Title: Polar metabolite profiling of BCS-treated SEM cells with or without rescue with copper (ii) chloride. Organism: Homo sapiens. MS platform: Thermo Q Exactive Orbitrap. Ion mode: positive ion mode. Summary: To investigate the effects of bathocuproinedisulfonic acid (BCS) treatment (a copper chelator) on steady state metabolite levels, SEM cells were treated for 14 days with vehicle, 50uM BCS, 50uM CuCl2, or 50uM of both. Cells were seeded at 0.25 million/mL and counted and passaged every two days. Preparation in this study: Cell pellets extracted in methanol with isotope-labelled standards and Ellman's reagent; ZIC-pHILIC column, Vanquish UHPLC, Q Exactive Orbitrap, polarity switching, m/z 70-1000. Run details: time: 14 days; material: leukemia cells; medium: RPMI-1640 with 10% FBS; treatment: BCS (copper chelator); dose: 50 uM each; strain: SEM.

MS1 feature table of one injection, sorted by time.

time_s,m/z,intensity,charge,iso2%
427,271.092,1.6e5,-,-
427,296.087,1.6e5,-,-
427,227.103,1.6e5,-,-
427,160.060,1.6e5,-,-
427,258.108,1.6e5,-,-
427,149.071,1.5e5,-,-
427,216.098,1.5e5,-,-
427,317.085,1.5e5,-,-
427,279.098,1.4e5,-,-
427,297.068,1.4e5,-,-
427,195.076,1.4e5,-,-
427,371.191,1.4e5,-,-
427,357.079,1.4e5,-,-
427,306.118,1.4e5,-,-
427,181.050,1.3e5,-,-
427,337.051,1.3e5,-,-
427,341.046,1.3e5,-,-
427,239.106,1.2e5,-,-
427,237.087,1.1e5,-,-
427,301.102,1.1e5,-,-
427,314.086,1.1e5,-,-
427,197.056,1.0e5,-,-
427,246.097,1.0e5,-,-
427,213.059,9.4e4,-,-
427,218.066,9.3e4,-,-
427,283.092,8.8e4,-,-
427,198.112,8.5e4,-,-
428,123.097,7.1e5,-,-
428,172.024,5.2e5,-,-
428,190.107,5.1e5,-,-
428,260.076,4.8e5,-,-
428,183.076,4.7e5,-,-
428,187.108,4.4e5,-,-
428,225.039,4.3e5,-,-
428,371.052,4.1e5,-,-
428,146.027,3.9e5,-,-
428,164.055,3.9e5,-,-
428,199.071,3.8e5,-,-
428,158.045,3.8e5,-,-
428,230.066,3.8e5,-,-
428,217.118,3.7e5,-,-
428,113.023,3.4e5,-,-
428,228.087,3.3e5,-,-
428,250.092,3.2e5,-,-
428,116.065,3.2e5,-,-
428,325.063,3.1e5,-,-
428,206.066,3.1e5,-,-
428,276.071,3.0e5,-,-
428,207.062,2.9e5,-,-
428,164.092,2.9e5,-,-
428,559.995,2.8e5,-,-
428,242.066,2.8e5,-,-
428,243.097,2.7e5,-,-
428,319.065,2.6e5,-,-
428,140.034,2.5e5,-,-
428,315.070,2.4e5,-,-
428,160.097,2.2e5,-,-
428,155.081,2.1e5,-,-
428,121.040,2.1e5,-,-
428,290.086,2.0e5,-,-
428,188.055,2.0e5,-,-
428,361.075,1.9e5,-,-
428,272.088,1.9e5,-,-
428,273.108,1.7e5,-,-
428,486.063,1.6e5,-,-
428,198.055,1.6e5,-,-
428,197.044,1.6e5,-,-
428,227.055,1.6e5,-,-
428,272.076,1.6e5,-,-
428,274.092,1.5e5,-,-
428,240.050,1.5e5,-,-
428,120.063,1.4e5,-,-
428,224.055,1.4e5,-,-
428,302.086,1.4e5,-,-
428,308.096,1.3e5,-,-
428,248.076,1.2e5,-,-
428,165.066,1.2e5,-,-
428,304.102,1.2e5,-,-
428,373.074,1.2e5,-,-
428,362.107,1.1e5,-,-
428,228.232,1.1e5,-,-
428,343.064,1.1e5,-,-
428,358.172,1.1e5,-,-
428,327.069,1.0e5,-,-
428,255.049,9.7e4,-,-
430,127.050,7.8e5,-,-
430,155.010,7.7e5,-,-
430,215.102,7.0e5,-,-
430,277.102,3.5e5,-,-
430,160.133,3.2e5,-,-
430,155.045,2.1e5,-,-
430,170.045,1.9e5,-,-
430,360.128,1.9e5,-,-
430,260.112,1.6e5,-,-
430,358.112,1.6e5,-,-
430,187.060,1.5e5,-,-
430,120.056,1.4e5,-,-
430,112.076,1.3e5,-,-
430,456.022,1.3e5,-,-
430,136.039,1.1e5,-,-
430,159.113,1.1e5,-,-
430,454.054,1.1e5,-,-
430,206.138,1.1e5,-,-
431,176.092,5.2e5,-,-
431,270.073,2.6e5,-,-
431,122.079,2.1e5,-,-
431,446.128,1.4e5,-,-
431,176.992,1.4e5,-,-
431,191.128,1.3e5,-,-
431,174.112,9.2e4,-,-
433,161.056,3.9e5,-,-
433,83.060,3.1e5,-,-
433,116.056,1.6e5,-,-
433,287.013,1.2e5,-,-
434,116.065,6.8e5,1,-
434,173.092,3.0e5,-,-
434,147.047,1.6e5,-,-
434,254.108,1.3e5,-,-
434,203.062,1.2e5,-,-
434,164.074,1.0e5,-,-
436,324.091,3.9e5,-,-
436,329.047,3.2e5,-,-
436,612.994,2.4e5,1,-
436,289.055,1.9e5,-,-
436,422.128,1.7e5,-,-
436,247.087,1.1e5,-,-
436,177.054,1.1e5,-,-
436,354.201,1.1e5,-,-
436,87.104,1.1e5,-,-
436,279.092,1.0e5,-,-
436,113.060,1.0e5,-,-
436,330.008,1.0e5,-,-
436,195.088,9.8e4,-,-
436,87.044,9.7e4,-,-
436,163.111,9.0e4,-,-
436,253.180,8.5e4,-,-
436,421.320,8.2e4,-,-
436,311.179,8.1e4,-,-
436,477.367,7.1e4,-,-
437,327.157,5.1e5,-,-
437,156.102,4.9e5,-,-
437,121.087,3.8e5,-,-
437,115.466,2.2e5,-,-
437,501.389,2.1e5,-,-
437,778.509,2.1e5,1,-
437,506.346,1.7e5,-,-
437,304.247,1.7e5,-,-
437,112.087,1.4e5,-,-
437,506.256,1.3e5,-,-
437,193.159,1.1e5,-,-
437,814.927,1.0e5,-,-
437,352.320,8.5e4,-,-
437,664.454,8.2e4,-,-
437,94.065,8.2e4,-,-
437,282.115,8.1e4,-,-
437,161.096,7.2e4,-,-
439,263.076,2.6e5,-,-
439,164.143,2.2e5,-,-
439,147.092,2.2e5,-,-
439,116.680,2.1e5,-,-
439,178.159,2.0e5,-,-
439,213.123,1.8e5,-,-
439,244.093,1.5e5,-,-
439,378.138,1.3e5,-,-
439,186.124,1.3e5,-,-
439,333.171,1.3e5,-,-
439,836.905,1.3e5,-,-
439,237.169,1.2e5,-,-
439,413.020,1.2e5,-,-
439,684.195,1.1e5,-,-
439,359.253,1.1e5,-,-
439,109.101,9.5e4,-,-
439,327.077,8.9e4,-,-
439,396.197,8.8e4,-,-
439,127.112,8.8e4,-,-
439,107.070,8.6e4,-,-
439,179.064,8.2e4,-,-
439,142.134,7.1e4,-,-
440,122.088,3.8e5,-,-
440,150.128,3.1e5,-,-
440,157.097,2.7e5,-,-
440,231.134,1.7e5,-,-
440,115.467,1.5e5,-,-
440,122.090,1.2e5,-,-
440,75.055,9.1e4,-,-
440,102.091,8.9e4,-,-
440,185.117,8.6e4,-,-
442,230.186,5.7e5,-,-
442,136.112,3.6e5,-,-
442,393.290,1.7e5,-,-
442,203.066,1.6e5,-,-
442,234.149,1.1e5,-,-
442,128.107,1.1e5,-,-
442,168.138,9.9e4,-,-
442,302.243,9.9e4,-,-
442,172.170,9.6e4,-,-
442,142.097,9.2e4,-,-
442,631.047,7.3e4,-,-
443,116.082,1.5e5,-,-
443,209.153,1.1e5,-,-
443,196.097,8.0e4,-,-
443,295.210,7.9e4,-,-
443,294.226,7.5e4,-,-
443,196.126,7.0e4,-,-
444,125.071,2.7e5,-,-
444,158.092,2.3e5,-,-
444,314.146,9.8e4,-,-
446,241.154,8.5e5,1,-
446,200.055,4.4e5,-,-
446,389.118,1.7e5,-,-
446,150.998,1.2e5,-,-
447,142.086,1.5e5,-,-
447,274.056,1.0e5,-,-
447,278.076,8.7e4,-,-
447,388.341,7.6e4,-,-
447,143.107,6.6e4,-,-
447,350.156,6.5e4,-,-
449,452.321,1.3e5,-,-
449,152.016,1.3e5,-,-
449,328.109,9.9e4,-,-
449,245.194,8.4e4,-,-
449,198.124,7.6e4,-,-
449,253.154,6.9e4,-,-
450,303.081,7.7e5,1,-
450,113.035,2.1e5,-,-
450,456.161,2.0e5,-,-
450,465.155,1.2e5,-,-
450,270.115,1.1e5,-,-
450,169.086,9.4e4,-,-
450,217.027,9.0e4,-,-
450,126.055,7.7e4,-,-
452,189.123,3.7e5,-,-
452,378.131,2.8e5,-,-
452,118.065,2.1e5,-,-
452,188.092,2.0e5,-,-
452,214.180,1.6e5,-,-
452,325.063,1.3e5,-,-
452,182.092,1.1e5,-,-
452,195.088,9.5e4,-,-
452,316.176,8.7e4,-,-
452,133.061,8.5e4,-,-
452,137.096,7.7e4,-,-
452,124.076,7.5e4,-,-
452,208.169,7.2e4,-,-
452,684.196,7.1e4,-,-
453,144.096,5.9e5,-,-
453,347.096,1.3e5,-,-
453,137.060,1.2e5,-,-
453,193.133,1.0e5,-,-
453,73.065,9.2e4,-,-
453,127.089,8.5e4,-,-
455,119.049,8.0e5,1,-
455,150.076,4.1e5,-,-
455,141.066,3.5e5,-,-
455,129.092,2.7e5,-,-
455,129.064,1.9e5,-,-
455,155.071,1.5e5,-,-
455,91.054,1.3e5,-,-
455,126.073,1.2e5,-,-
455,121.065,1.2e5,-,-
455,293.060,1.1e5,-,-
455,236.072,9.0e4,-,-
455,87.044,8.7e4,-,-
455,98.078,8.1e4,-,-
455,354.983,7.5e4,-,-
455,114.072,7.4e4,-,-
455,277.200,7.4e4,-,-
455,190.102,6.8e4,-,-
455,97.991,6.8e4,-,-
456,153.066,5.0e5,-,-
456,194.112,2.8e5,-,-
456,212.103,2.0e5,-,-
456,285.107,1.9e5,-,-
456,575.127,1.5e5,-,-
456,428.091,9.2e4,-,-
456,374.985,9.0e4,-,-
456,270.086,8.8e4,-,-
456,190.084,7.8e4,-,-
456,166.086,7.3e4,-,-
456,235.169,6.7e4,-,-
458,229.154,2.9e5,-,-
458,146.081,2.1e5,-,-
458,252.997,1.2e5,-,-
458,220.101,9.4e4,-,-
458,252.106,9.3e4,-,-
458,264.155,8.7e4,-,-
458,198.043,7.3e4,-,-
458,502.243,7.1e4,-,-
459,786.158,3.5e5,1,-
459,123.100,2.1e5,-,-
459,184.108,1.1e5,-,-
459,142.123,9.9e4,-,-
459,308.069,8.0e4,-,-
459,506.171,7.6e4,-,-
459,286.248,7.5e4,-,-
459,87.104,7.2e4,-,-
459,143.107,6.9e4,-,-
459,462.145,6.9e4,-,-
459,200.128,6.5e4,-,-
461,164.067,8.6e4,-,-
461,226.159,7.0e4,-,-
461,141.051,6.9e4,-,-
462,139.018,7.9e4,-,-
462,169.122,7.6e4,-,-
462,102.091,7.1e4,-,-
464,123.040,1.7e5,-,-
464,440.942,1.7e5,-,-
464,151.050,1.5e5,-,-
465,250.051,3.4e5,-,-
465,359.012,2.7e5,-,-
465,130.159,2.1e5,-,-
465,235.080,9.8e4,-,-
465,161.092,8.8e4,-,-
465,226.071,8.2e4,-,-
465,287.221,7.4e4,-,-
465,89.079,7.2e4,-,-
465,127.112,7.0e4,-,-
465,337.052,6.7e4,-,-
467,236.014,4.7e5,-,-
467,177.160,3.0e5,-,-
467,146.165,1.1e5,-,-
467,280.162,9.4e4,-,-
467,224.059,8.5e4,-,-
467,231.061,7.9e4,-,-
468,261.108,4.3e5,-,-
468,89.034,2.7e5,-,-
468,222.133,1.4e5,-,-
468,205.028,1.3e5,-,-
468,116.143,9.2e4,-,-
468,367.092,7.9e4,-,-
470,338.043,1.5e5,-,-
470,191.102,1.5e5,-,-
470,533.982,1.5e5,-,-
470,251.988,1.1e5,-,-
470,342.101,1.0e5,-,-
470,430.089,7.6e4,-,-
471,274.103,7.3e5,1,-
471,201.087,5.2e5,-,-
471,242.064,2.0e5,-,-
471,134.081,1.7e5,-,-
471,221.085,1.0e5,-,-
471,198.185,8.4e4,-,-
473,144.102,3.0e5,-,-
473,176.128,9.0e4,-,-
473,272.134,7.7e4,-,-
474,277.089,4.8e5,-,-
474,213.087,3.1e5,-,-
474,318.128,1.3e5,-,-
474,215.053,1.1e5,-,-
476,173.092,6.0e5,-,-
476,229.082,3.8e5,-,-
476,391.086,1.6e5,-,-
476,235.128,8.4e4,-,-
476,293.063,7.8e4,-,-
476,365.205,6.6e4,-,-
477,170.129,5.0e5,-,-
477,202.082,9.6e4,-,-
477,413.068,7.4e4,-,-
477,168.065,6.7e4,-,-
479,209.003,2.2e5,-,-
479,345.080,1.3e5,-,-
479,368.971,8.3e4,-,-
480,380.147,3.7e5,-,-
480,257.066,3.4e5,-,-
480,329.061,3.1e5,-,-
480,297.057,2.5e5,-,-
480,244.129,2.2e5,-,-
480,351.042,1.9e5,-,-
480,394.132,1.4e5,-,-
480,313.032,9.2e4,-,-
480,597.970,8.9e4,-,-
480,198.112,8.1e4,-,-
482,249.108,5.9e5,-,-
482,359.038,1.2e5,-,-
482,466.117,1.2e5,-,-
482,631.983,8.4e4,-,-
482,355.064,8.1e4,-,-
482,185.117,7.7e4,-,-
483,205.191,7.2e5,-,-
483,336.022,5.7e5,-,-
483,156.102,2.1e5,-,-
483,422.030,1.3e5,-,-
483,426.986,1.0e5,-,-
483,101.071,8.7e4,-,-
483,134.019,8.1e4,-,-
485,225.048,3.7e5,-,-
485,148.097,3.4e5,-,-
485,361.053,3.2e5,-,-
485,205.082,2.6e5,-,-
485,243.047,2.2e5,-,-
485,215.103,1.8e5,-,-
485,220.101,1.5e5,-,-
485,356.098,1.4e5,-,-
485,237.196,1.1e5,-,-
485,276.195,1.1e5,-,-
485,267.084,9.1e4,-,-
485,299.086,8.4e4,-,-
485,263.075,7.3e4,-,-
486,363.069,5.7e5,-,-
486,84.044,5.3e5,-,-
